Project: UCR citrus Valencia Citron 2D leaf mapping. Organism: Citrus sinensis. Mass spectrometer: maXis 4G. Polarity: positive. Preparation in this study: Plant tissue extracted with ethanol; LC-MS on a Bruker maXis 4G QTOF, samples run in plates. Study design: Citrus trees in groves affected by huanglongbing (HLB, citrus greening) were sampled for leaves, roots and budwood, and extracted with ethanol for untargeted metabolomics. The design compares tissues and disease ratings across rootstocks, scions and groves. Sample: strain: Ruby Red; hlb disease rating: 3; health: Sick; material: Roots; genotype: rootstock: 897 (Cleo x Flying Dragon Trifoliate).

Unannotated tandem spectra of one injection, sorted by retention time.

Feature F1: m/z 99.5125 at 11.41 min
74.937;11%
97.010;100%
98.005;85%

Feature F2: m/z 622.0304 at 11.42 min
87.046;6%
108.086;4%
265.968;4%
269.936;4%
287.950;5%
309.958;4%
331.956;11%
351.957;6%
393.971;6%
467.733;4%
475.998;5%
558.009;5%
618.127;5%
622.026;100%

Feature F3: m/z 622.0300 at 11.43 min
208.914;4%
233.173;6%
243.933;4%
331.959;4%
413.968;5%
414.766;4%
477.993;4%
507.310;5%
539.993;11%
541.019;8%
580.104;4%
619.093;4%
619.425;4%
622.029;100%

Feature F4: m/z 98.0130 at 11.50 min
92.943;100%

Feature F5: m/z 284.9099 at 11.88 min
116.973;14%
178.057;10%
228.897;15%
233.901;19%
238.880;12%
243.877;10%
248.239;12%
256.889;10%
258.892;15%
261.893;100%
263.893;31%
279.905;42%
283.265;10%
283.285;10%

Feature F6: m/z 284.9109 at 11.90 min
116.972;17%
220.876;17%
230.889;16%
233.903;19%
238.878;18%
243.883;21%
246.901;15%
251.913;21%
261.897;49%
262.902;18%
264.895;19%
279.906;100%
281.903;35%
283.283;15%

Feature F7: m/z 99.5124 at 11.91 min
86.935;14%
87.006;12%
88.004;13%
97.010;100%
98.007;12%

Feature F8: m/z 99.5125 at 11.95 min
80.929;19%
88.002;75%
94.944;19%
97.011;100%
98.002;17%

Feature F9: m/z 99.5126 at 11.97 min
88.002;24%
89.002;15%
97.010;100%
98.006;14%

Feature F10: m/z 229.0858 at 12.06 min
145.957;12%
159.039;9%
169.061;8%
173.997;11%
176.098;9%
181.971;14%
182.975;8%
183.092;10%
184.888;10%
186.988;13%
187.011;9%
204.964;9%
213.057;21%
229.082;100%

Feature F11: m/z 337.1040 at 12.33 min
80.947;10%
107.967;7%
123.102;9%
135.116;7%
190.894;14%
200.856;9%
279.110;8%
294.887;12%
295.987;7%
304.670;8%
310.068;14%
317.155;10%
329.955;9%
337.102;100%

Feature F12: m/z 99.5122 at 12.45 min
88.004;40%
91.009;18%
92.947;8%
97.010;100%

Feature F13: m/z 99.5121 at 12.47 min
74.936;59%
89.002;33%
97.010;100%
98.008;53%

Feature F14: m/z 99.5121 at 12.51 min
74.939;12%
84.994;19%
87.007;19%
88.004;35%
88.989;18%
97.009;100%

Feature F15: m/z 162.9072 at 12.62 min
82.066;15%
116.972;11%
117.980;18%
118.019;13%
118.965;11%
121.086;9%
122.069;14%
124.085;17%
137.109;14%
138.059;11%
145.037;9%
162.908;100%

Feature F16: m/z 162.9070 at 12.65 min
114.947;21%
117.961;16%
117.983;46%
118.966;14%
121.077;24%
122.068;8%
123.095;12%
124.085;17%
127.974;16%
135.999;18%
143.957;18%
144.960;12%
145.957;22%
162.905;100%

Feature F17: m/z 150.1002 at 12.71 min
80.949;9%
107.968;24%
109.067;10%
110.077;12%
120.959;17%
123.056;8%
123.967;7%
124.082;8%
133.076;7%
133.975;4%
135.066;9%
150.100;100%

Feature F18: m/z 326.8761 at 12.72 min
90.975;28%
116.970;39%
158.964;37%
210.885;16%
228.893;21%
230.883;19%
233.900;61%
239.071;22%
251.914;32%
261.894;100%
263.894;17%
279.899;32%
281.898;16%
284.913;20%

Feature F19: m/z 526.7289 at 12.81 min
115.078;12%
138.955;11%
177.041;13%
184.899;16%
188.909;10%
190.900;100%
191.909;10%
208.908;20%
298.884;13%
300.857;11%
358.979;11%
380.980;11%
410.758;15%
478.759;10%

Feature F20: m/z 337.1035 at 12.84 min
130.970;7%
133.016;3%
149.022;5%
156.138;3%
162.900;4%
209.966;4%
228.984;3%
235.146;4%
266.007;2%
268.991;6%
291.141;3%
294.117;4%
308.178;4%
337.107;100%

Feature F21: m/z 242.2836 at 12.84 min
85.094;5%
107.967;6%
112.051;8%
145.060;7%
161.056;13%
168.062;6%
184.055;6%
185.106;6%
186.103;6%
198.205;6%
228.159;5%
230.849;8%
233.892;8%
242.281;100%

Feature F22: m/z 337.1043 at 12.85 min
139.112;4%
150.985;7%
163.895;3%
192.056;3%
208.909;5%
214.167;4%
237.968;3%
271.877;3%
296.339;4%
313.960;4%
314.174;3%
317.135;4%
335.136;3%
337.104;100%

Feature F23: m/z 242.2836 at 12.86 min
90.976;24%
121.076;7%
156.079;8%
184.887;3%
192.870;9%
199.070;8%
218.997;7%
228.890;10%
242.281;100%

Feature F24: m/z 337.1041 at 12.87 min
80.949;4%
83.086;5%
98.982;4%
185.933;5%
200.087;8%
204.037;6%
209.101;6%
235.243;10%
268.097;5%
283.203;5%
302.296;3%
308.896;4%
322.264;4%
337.102;100%

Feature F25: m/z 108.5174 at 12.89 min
99.511;42%
100.010;32%
108.519;100%

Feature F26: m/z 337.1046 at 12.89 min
85.941;5%
96.046;6%
125.129;6%
153.128;6%
186.890;5%
254.955;5%
256.262;5%
268.154;5%
284.063;5%
284.133;6%
317.278;5%
320.859;5%
335.172;9%
337.106;100%

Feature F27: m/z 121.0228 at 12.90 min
82.937;49%
96.951;100%
97.967;95%
110.016;30%

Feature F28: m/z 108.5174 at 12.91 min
98.012;100%
106.016;76%

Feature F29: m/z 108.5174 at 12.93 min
98.013;100%
98.954;50%

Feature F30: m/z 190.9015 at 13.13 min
121.970;100%
137.081;58%
146.910;53%
148.095;72%
149.085;75%
149.135;97%
151.088;86%
151.114;56%
162.125;53%
166.968;69%
175.080;61%
181.187;75%
185.959;86%
190.904;69%

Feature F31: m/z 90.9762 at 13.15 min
88.006;100%
88.992;35%

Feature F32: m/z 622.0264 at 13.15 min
117.092;25%
157.124;12%
186.131;6%
190.907;7%
216.153;6%
216.921;6%
284.812;9%
375.320;6%
409.266;7%
539.998;6%
557.994;8%
620.170;9%
620.399;12%
622.030;100%

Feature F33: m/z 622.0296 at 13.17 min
129.953;7%
157.120;9%
185.112;8%
190.899;19%
226.949;8%
247.935;7%
323.910;8%
329.962;12%
330.883;8%
393.968;9%
410.287;8%
447.310;9%
619.927;8%
622.028;100%

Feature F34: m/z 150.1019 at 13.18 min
80.947;9%
82.939;5%
82.945;6%
102.083;4%
105.034;7%
124.081;13%
134.072;10%
141.064;8%
150.100;100%

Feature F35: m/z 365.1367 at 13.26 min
140.067;20%
164.078;10%
184.894;20%
194.092;7%
226.956;18%
236.921;7%
242.844;9%
255.096;8%
260.902;8%
322.978;7%
348.333;13%
363.003;7%
363.287;7%
365.135;100%

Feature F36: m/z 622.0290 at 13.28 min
80.949;13%
190.905;20%
233.177;22%
284.814;11%
298.194;11%
309.961;13%
378.236;13%
391.979;13%
393.964;19%
475.992;17%
477.996;14%
619.423;16%
620.157;20%
622.032;100%

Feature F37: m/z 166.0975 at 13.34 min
80.946;5%
83.056;4%
110.091;4%
123.086;5%
124.082;17%
125.081;7%
125.103;5%
126.065;5%
139.087;6%
149.096;6%
166.100;100%

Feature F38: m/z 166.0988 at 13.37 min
80.952;7%
92.977;6%
109.072;16%
111.061;8%
120.957;9%
124.086;53%
125.064;8%
125.083;18%
125.103;17%
126.084;7%
141.061;6%
147.951;7%
148.086;10%
166.099;100%

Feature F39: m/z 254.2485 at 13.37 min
83.084;13%
96.090;11%
142.080;8%
171.068;12%
172.089;10%
184.882;21%
208.047;12%
211.048;10%
212.247;20%
213.246;13%
214.104;10%
215.128;10%
225.109;12%
254.247;100%

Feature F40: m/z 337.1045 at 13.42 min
80.949;2%
83.085;3%
95.972;3%
107.970;2%
114.093;2%
152.045;3%
154.033;2%
194.024;3%
254.131;3%
282.063;2%
296.328;2%
299.306;2%
335.228;2%
337.104;100%

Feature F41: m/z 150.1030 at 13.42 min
80.946;9%
82.944;13%
83.062;5%
116.971;5%
133.072;7%
150.104;100%

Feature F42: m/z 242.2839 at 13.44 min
90.978;7%
92.951;10%
151.983;10%
159.048;8%
171.075;8%
182.891;11%
184.893;10%
185.888;8%
189.059;7%
199.123;9%
199.222;7%
223.173;12%
225.056;9%
242.281;100%

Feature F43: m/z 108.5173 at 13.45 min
92.047;33%
96.009;44%
108.518;100%

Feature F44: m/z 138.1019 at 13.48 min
76.031;6%
81.034;5%
97.077;7%
111.088;5%
119.961;5%
133.978;4%
138.105;100%

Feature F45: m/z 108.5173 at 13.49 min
98.949;100%
106.016;74%

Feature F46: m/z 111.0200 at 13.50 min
79.000;8%
88.004;26%
89.003;9%
97.009;100%
98.009;33%
100.014;5%
100.949;6%
101.012;11%
106.014;53%
107.016;17%
109.019;24%
109.095;5%

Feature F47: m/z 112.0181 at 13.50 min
79.998;6%
88.004;16%
89.003;12%
94.895;5%
97.010;100%
98.008;26%
99.007;13%
100.014;35%
106.016;26%
106.995;7%
107.009;16%
109.019;33%
110.017;24%

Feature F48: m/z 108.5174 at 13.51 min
87.999;56%
98.947;100%

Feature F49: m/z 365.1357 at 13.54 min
90.976;32%
111.075;12%
158.968;19%
160.973;10%
163.079;10%
184.893;12%
226.951;57%
252.873;16%
288.262;11%
297.207;9%
320.888;14%
362.988;11%
363.258;9%
365.136;100%

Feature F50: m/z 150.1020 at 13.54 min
91.058;15%
110.052;12%
110.074;14%
122.096;15%
123.093;17%
124.086;16%
133.062;11%
133.076;11%
134.076;10%
150.104;100%

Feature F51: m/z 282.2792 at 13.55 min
83.086;7%
90.977;6%
97.056;6%
109.100;6%
141.127;6%
192.869;10%
202.008;7%
216.923;17%
222.098;6%
233.894;8%
243.281;6%
261.900;10%
279.907;14%
282.283;100%

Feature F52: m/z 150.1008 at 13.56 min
79.052;9%
80.950;13%
82.941;5%
109.050;8%
109.072;6%
110.087;7%
111.009;9%
111.084;7%
120.027;5%
120.079;8%
123.058;14%
123.079;7%
123.967;7%
150.100;100%

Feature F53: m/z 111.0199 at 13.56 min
79.000;9%
85.041;9%
88.005;60%
89.001;10%
94.079;7%
97.009;100%
98.006;8%
99.003;9%
100.014;8%
101.008;7%
106.016;64%
107.014;11%
107.850;6%
109.015;17%

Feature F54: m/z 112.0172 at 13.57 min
78.992;9%
85.043;10%
88.004;37%
89.000;23%
97.010;100%
98.009;17%
100.012;11%
101.012;7%
106.014;60%
107.011;63%
108.871;4%
109.016;11%
110.016;27%

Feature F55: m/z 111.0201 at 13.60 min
88.005;11%
97.010;100%
97.947;5%
98.007;15%
98.866;4%
100.012;5%
100.053;7%
101.013;6%
101.943;2%
106.014;57%
107.012;10%
109.019;9%

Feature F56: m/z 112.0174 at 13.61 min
83.990;8%
88.005;39%
89.004;9%
96.864;9%
97.010;100%
98.007;70%
99.007;8%
100.012;39%
101.011;9%
106.015;34%
107.012;27%
108.012;9%
109.020;34%
110.018;11%

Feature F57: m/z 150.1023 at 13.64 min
80.947;7%
110.070;11%
117.059;15%
122.081;7%
133.078;11%
133.933;8%
134.058;10%
150.099;100%

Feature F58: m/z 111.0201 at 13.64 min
78.999;21%
88.005;51%
93.070;10%
96.981;8%
97.009;100%
98.003;24%
102.952;5%
106.013;52%
107.009;10%
108.106;9%
109.015;15%
111.022;15%

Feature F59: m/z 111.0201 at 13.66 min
87.986;6%
88.004;11%
88.986;7%
88.998;10%
93.044;7%
97.008;41%
98.008;45%
100.011;8%
100.950;7%
106.014;100%
107.015;8%
109.018;38%
111.023;8%

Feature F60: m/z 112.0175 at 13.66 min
79.999;7%
85.037;9%
88.004;41%
89.001;7%
97.010;100%
98.008;64%
100.863;4%
100.974;5%
101.945;9%
106.015;38%
109.015;27%
110.016;10%

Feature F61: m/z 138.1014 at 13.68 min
80.953;14%
116.972;12%
121.076;18%
122.074;6%
138.100;100%

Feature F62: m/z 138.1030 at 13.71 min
97.073;5%
116.972;5%
135.974;5%
136.102;5%
138.100;100%

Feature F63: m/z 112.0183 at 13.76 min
79.002;23%
82.042;11%
88.004;29%
89.002;10%
97.009;100%
98.007;41%
100.014;11%
106.016;50%
107.010;12%
109.019;21%
110.017;10%
112.019;26%

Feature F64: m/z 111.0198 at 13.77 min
88.006;23%
89.003;11%
89.033;7%
93.044;7%
97.010;100%
98.006;34%
100.013;13%
106.013;50%
107.012;23%
107.077;4%
109.015;22%
111.018;7%

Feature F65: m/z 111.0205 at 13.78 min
88.004;18%
97.010;100%
98.008;21%
99.006;14%
104.904;5%
106.015;46%
107.096;7%
109.021;26%
111.022;23%

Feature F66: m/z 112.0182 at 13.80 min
88.003;48%
88.977;16%
89.003;32%
96.891;14%
97.009;100%
98.003;23%
100.011;29%
101.010;25%
106.014;82%
107.013;22%
108.087;12%
109.021;53%
110.017;34%
112.017;23%

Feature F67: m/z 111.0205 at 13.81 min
87.995;25%
88.006;31%
97.009;100%
98.008;31%
100.012;33%
106.015;94%
107.011;9%
109.020;34%
109.080;15%
111.019;10%

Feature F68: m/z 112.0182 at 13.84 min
79.000;16%
88.004;6%
89.013;7%
96.945;6%
97.010;100%
98.007;52%
100.014;15%
100.111;8%
106.016;58%
107.013;17%
108.951;4%
109.022;9%
110.018;9%

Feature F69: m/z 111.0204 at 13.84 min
88.005;24%
88.999;8%
97.008;83%
98.007;9%
100.014;46%
101.011;15%
106.015;100%
108.005;6%
109.019;22%

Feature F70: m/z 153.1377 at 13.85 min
83.057;6%
112.051;5%
124.087;9%
125.071;3%
135.093;5%
136.088;4%
153.141;100%

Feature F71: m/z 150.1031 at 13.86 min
80.946;16%
82.946;34%
91.054;12%
110.083;9%
111.057;12%
123.097;31%
124.078;6%
133.072;4%
134.073;25%
136.099;7%
150.104;100%

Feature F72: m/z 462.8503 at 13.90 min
90.975;43%
108.985;11%
129.957;14%
158.962;46%
184.891;11%
200.953;9%
204.955;15%
226.949;100%
227.947;17%
252.881;9%
299.147;9%
393.307;11%
439.765;14%
461.292;10%

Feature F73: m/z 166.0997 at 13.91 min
80.945;7%
121.973;6%
123.092;7%
124.087;97%
125.083;40%
126.059;6%
137.030;6%
138.104;5%
148.081;7%
166.101;100%

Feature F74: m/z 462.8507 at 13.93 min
90.976;42%
125.079;9%
158.964;62%
173.164;14%
185.107;12%
190.901;9%
191.001;11%
226.952;100%
292.943;11%
293.212;11%
294.949;10%
326.883;14%
394.903;9%
439.248;11%

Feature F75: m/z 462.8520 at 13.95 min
80.949;16%
90.976;29%
129.985;8%
131.004;10%
132.987;8%
158.965;66%
192.101;9%
200.947;9%
226.893;12%
226.952;100%
252.875;10%
266.892;12%
315.199;9%
460.366;9%

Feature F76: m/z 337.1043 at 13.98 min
80.948;4%
82.943;4%
89.940;3%
133.105;4%
146.094;4%
149.096;3%
165.930;4%
170.964;4%
190.903;10%
270.979;5%
312.896;5%
334.802;4%
335.143;4%
337.104;100%

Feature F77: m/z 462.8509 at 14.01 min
87.964;7%
90.976;22%
127.110;7%
140.074;9%
158.963;68%
199.149;8%
223.092;7%
226.951;100%
242.288;8%
264.918;9%
328.989;8%
447.205;7%
461.232;7%
461.274;8%

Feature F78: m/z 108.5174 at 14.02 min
80.939;71%
104.053;100%

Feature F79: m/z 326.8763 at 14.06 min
90.976;100%
107.968;11%
158.963;88%
174.979;7%
190.979;8%
192.156;9%
229.889;7%
233.897;7%
243.880;12%
261.892;20%
279.907;13%
282.902;10%
286.308;8%
303.932;11%

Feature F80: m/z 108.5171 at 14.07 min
98.950;67%
107.013;100%

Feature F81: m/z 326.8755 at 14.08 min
80.948;6%
90.976;100%
158.964;61%
169.078;6%
190.902;11%
201.058;7%
238.877;8%
258.902;6%
261.901;14%
267.102;6%
279.911;10%
325.166;7%
325.265;7%
325.335;14%

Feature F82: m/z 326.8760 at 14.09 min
90.976;89%
107.966;15%
115.962;12%
158.963;100%
184.882;8%
194.095;7%
203.887;8%
208.891;8%
238.089;10%
238.887;10%
261.897;15%
279.898;10%
281.899;14%
325.087;9%

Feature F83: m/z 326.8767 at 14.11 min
90.976;86%
120.985;12%
157.984;6%
158.927;5%
158.966;100%
163.030;5%
190.903;9%
198.153;5%
200.863;6%
260.175;5%
261.893;15%
263.887;11%
279.907;28%
325.329;10%

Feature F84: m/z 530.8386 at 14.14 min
90.975;6%
158.965;27%
161.045;6%
184.887;8%
190.905;10%
226.951;100%
255.945;9%
284.810;6%
294.939;14%
302.086;7%
362.920;10%
364.106;6%
424.345;7%
483.063;7%

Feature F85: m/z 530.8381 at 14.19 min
90.976;29%
118.973;11%
158.965;42%
190.902;10%
226.951;100%
243.945;9%
256.969;10%
260.133;9%
269.946;9%
296.867;15%
361.067;10%
362.921;14%
374.977;9%
462.980;15%

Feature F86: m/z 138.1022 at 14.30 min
80.950;17%
96.079;10%
97.073;5%
99.079;8%
119.057;10%
135.970;8%
138.101;100%

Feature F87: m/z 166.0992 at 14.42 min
83.059;5%
107.055;3%
123.056;4%
124.040;6%
124.062;5%
124.087;52%
125.069;5%
125.085;16%
126.102;5%
138.099;4%
148.095;4%
149.069;7%
149.113;7%
166.100;100%

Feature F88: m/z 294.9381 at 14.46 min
90.976;100%
91.980;10%
123.041;6%
158.938;8%
158.966;69%
198.105;5%
211.138;8%
226.950;100%
227.003;7%
227.956;11%
228.967;6%
254.282;18%
281.057;7%
293.128;6%

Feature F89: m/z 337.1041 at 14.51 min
165.924;6%
184.884;6%
221.113;8%
253.128;8%
268.951;10%
268.997;6%
276.281;7%
280.162;10%
288.120;8%
296.865;10%
308.097;7%
310.076;8%
335.230;11%
337.108;100%

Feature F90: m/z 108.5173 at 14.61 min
98.934;63%
98.952;100%

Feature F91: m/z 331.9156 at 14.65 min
196.889;25%
204.873;9%
228.877;39%
230.874;21%
268.873;28%
283.890;16%
284.885;28%
285.882;10%
286.883;100%
287.881;14%
288.882;28%
308.899;22%
309.896;53%
311.894;14%
